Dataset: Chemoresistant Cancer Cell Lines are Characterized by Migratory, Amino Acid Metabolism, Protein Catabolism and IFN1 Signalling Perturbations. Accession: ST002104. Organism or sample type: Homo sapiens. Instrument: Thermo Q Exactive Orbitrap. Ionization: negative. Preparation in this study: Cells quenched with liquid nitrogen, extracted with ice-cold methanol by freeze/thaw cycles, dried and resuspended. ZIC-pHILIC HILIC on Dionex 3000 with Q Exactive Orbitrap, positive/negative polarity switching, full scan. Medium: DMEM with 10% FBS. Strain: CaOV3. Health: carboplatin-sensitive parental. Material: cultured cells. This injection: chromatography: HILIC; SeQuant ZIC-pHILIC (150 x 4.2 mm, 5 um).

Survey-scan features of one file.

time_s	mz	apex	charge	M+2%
948	289.9260	1.1e6	-	-
948	433.8865	1.1e6	-	-
948	169.0106	1.0e6	-	-
948	178.9935	1.0e6	-	-
948	194.9882	9.3e5	-	-
948	244.9649	8.6e5	-	-
948	222.9147	8.2e5	-	-
948	462.8680	7.9e5	-	-
948	237.9017	7.7e5	-	-
948	123.9976	7.5e5	-	-
948	239.8987	7.5e5	-	-
948	652.7879	6.8e5	-	-
948	246.9419	5.8e5	-	-
948	468.1287	5.3e5	-	-
949	207.9894	4.8e6	-	-
949	441.8994	3.7e6	-	-
949	612.7952	3.2e6	-	-
949	481.8912	2.0e6	-	-
949	525.8809	1.0e6	-	-
949	145.0348	1.0e6	-	-
949	197.9992	1.0e6	-	-
949	175.0469	9.3e5	-	-
949	274.9742	9.2e5	-	-
949	219.9810	8.1e5	-	-
949	125.0061	7.9e5	-	-
949	124.0229	7.6e5	-	-
949	145.0271	7.0e5	-	-
949	286.0601	6.3e5	-	-
949	653.8279	5.6e5	-	-
950	247.9819	4.6e6	-	-
950	150.9985	1.6e6	-	-
950	158.0069	1.2e6	-	-
950	309.9559	1.1e6	-	-
950	416.9603	1.1e6	-	-
950	313.9535	8.8e5	-	-
950	340.9449	8.1e5	-	-
950	291.9714	7.8e5	-	-
950	587.8558	7.3e5	-	-
950	590.9038	6.2e5	-	-
950	715.4721	5.5e5	-	-
951	375.9277	5.1e6	-	-
951	487.3047	3.3e6	1	33
951	114.0169	3.1e6	-	-
951	161.9935	2.4e6	-	-
951	419.9178	1.8e6	-	-
951	300.9525	1.4e6	-	-
951	250.9394	1.3e6	-	-
951	713.4728	1.1e6	-	-
951	115.0398	1.1e6	-	-
951	503.8998	1.0e6	-	-
951	179.9887	9.8e5	-	-
951	549.8724	9.4e5	-	-
951	289.9403	8.9e5	-	-
951	89.0325	8.7e5	-	-
951	167.9969	8.6e5	-	-
951	590.8136	6.9e5	-	-
951	341.9847	6.4e5	-	-
952	166.0093	4.6e6	-	-
952	271.0036	2.3e6	-	-
952	179.0558	1.5e6	-	-
952	143.0347	1.4e6	-	-
952	376.9675	1.3e6	-	-
952	236.0206	1.2e6	-	-
952	399.9455	1.2e6	-	-
952	89.0299	1.2e6	-	-
952	272.9966	1.0e6	-	-
952	462.9597	9.6e5	-	-
952	482.9319	8.0e5	-	-
952	157.0504	7.5e5	-	-
952	568.9233	7.0e5	-	-
952	276.0130	6.7e5	-	-
952	223.9677	6.5e5	-	-
952	149.9864	6.5e5	-	-
952	418.9699	6.2e5	-	-
952	187.0971	6.0e5	-	-
952	164.0713	5.6e5	-	-
952	208.0199	5.4e5	-	-
953	144.0276	4.6e6	-	-
953	188.0173	3.4e6	-	-
953	234.9807	2.4e6	-	-
953	443.9095	2.2e6	-	-
953	421.9275	2.2e6	-	-
953	251.0315	2.1e6	-	-
953	315.9632	2.0e6	-	-
953	154.0620	2.0e6	-	-
953	231.0593	1.8e6	-	-
953	378.9787	1.4e6	-	-
953	89.0185	1.3e6	-	-
953	148.9833	1.3e6	-	-
953	505.9091	1.2e6	-	-
953	310.9960	1.1e6	-	-
953	89.0189	9.7e5	-	-
953	484.9412	9.5e5	-	-
953	145.0659	9.4e5	-	-
953	369.4058	7.4e5	-	-
953	163.9915	7.2e5	-	-
953	103.0398	7.1e5	-	-
953	655.8374	6.1e5	-	-
953	546.9414	6.0e5	-	-
953	289.9046	5.7e5	-	-
953	304.0704	5.5e5	-	-
953	464.9684	5.3e5	-	-
954	231.9811	5.1e6	-	-
954	337.9456	4.7e6	-	-
954	173.0064	3.0e6	-	-
954	212.9987	2.1e6	-	-
954	527.8912	1.3e6	-	-
954	89.0137	1.1e6	-	-
954	483.9291	9.1e5	-	-
954	96.9880	8.9e5	-	-
954	183.9755	8.4e5	-	-
954	128.0714	7.6e5	-	-
954	249.0215	7.1e5	-	-
954	313.0058	6.6e5	-	-
954	130.0508	6.3e5	-	-
954	273.0119	5.8e5	-	-
954	108.0421	5.8e5	-	-
954	356.9742	5.5e5	-	-
954	161.0453	2.5e6	-	-
954	209.9992	2.2e6	-	-
954	216.0483	1.5e6	-	-
954	145.0691	1.4e6	-	-
954	168.0275	7.7e5	-	-
954	167.9606	5.7e5	-	-
954	190.9432	5.5e5	-	-
955	271.9736	4.5e6	-	-
955	377.9383	1.7e6	-	-
955	284.0981	1.6e6	-	-
955	89.0344	1.1e6	-	-
955	89.0163	9.2e5	-	-
955	576.3422	6.7e5	-	-
955	223.1312	6.4e5	-	-
955	373.9218	5.5e5	-	-
956	192.0133	1.1e6	-	-
957	209.9380	8.8e5	-	-
957	287.9078	6.0e5	-	-
958	207.9412	1.8e6	-	-
958	146.0279	1.4e6	-	-
958	273.9742	7.5e5	-	-
958	203.1548	6.7e5	-	-
958	295.9198	5.5e5	-	-
959	211.9995	3.2e6	-	-
959	283.2638	2.8e6	1	-
959	269.9419	2.2e6	-	-
959	442.9560	2.0e6	-	-
959	176.0713	1.4e6	-	-
959	91.0284	1.4e6	-	-
959	227.2013	1.3e6	-	-
959	233.9813	1.2e6	-	-
959	291.9233	1.1e6	-	-
959	256.2359	1.1e6	-	-
959	229.0114	8.7e5	-	-
960	271.9384	1.4e6	-	-
960	444.9527	1.3e6	1	69
960	293.9204	1.0e6	-	-
960	464.9375	9.3e5	-	-
960	127.0013	6.0e5	-	-
961	466.9351	5.5e5	-	-
961	211.9368	5.4e5	-	-
962	191.0213	1.4e6	-	-
963	322.1138	1.7e6	-	-
963	175.0244	1.2e6	-	-
963	273.9372	8.8e5	-	-
964	94.9803	3.3e6	-	-
964	328.0579	1.2e6	-	-
965	89.0349	8.5e5	-	-
965	245.1026	7.6e5	-	-
966	341.1085	9.0e5	-	-
968	310.8773	6.8e5	-	-
969	307.1505	4.1e6	1	-
969	180.8126	3.7e6	-	-
969	156.9428	9.3e5	-	-
969	269.7457	5.4e5	-	-
970	176.8170	4.8e6	-	-
970	259.0219	1.9e6	-	-
970	365.1196	1.1e6	1	-
970	253.0496	7.7e5	-	-
970	145.0348	7.7e5	-	-
970	267.7476	6.1e5	-	-
971	329.1327	1.1e6	-	-
971	182.8103	7.2e5	-	-
972	244.9054	1.1e6	-	-
972	483.1820	8.8e5	1	-
973	370.8717	7.0e5	-	-
973	405.0946	6.3e5	-	-
974	469.1665	1.5e6	1	-
974	241.0591	1.4e6	-	-
974	330.8795	1.0e6	-	-
974	355.0406	5.4e5	-	-
975	264.9079	1.9e6	-	-
975	224.9154	5.0e6	-	-
975	90.0275	3.7e6	-	-
975	154.9279	1.5e6	-	-
975	300.8841	1.3e6	-	-
975	176.9097	6.1e5	-	-
976	333.0586	3.1e6	-	-
976	238.9100	3.0e6	-	-
976	187.0009	1.6e6	-	-
976	208.9829	1.2e6	-	-
976	174.9466	7.0e5	-	-
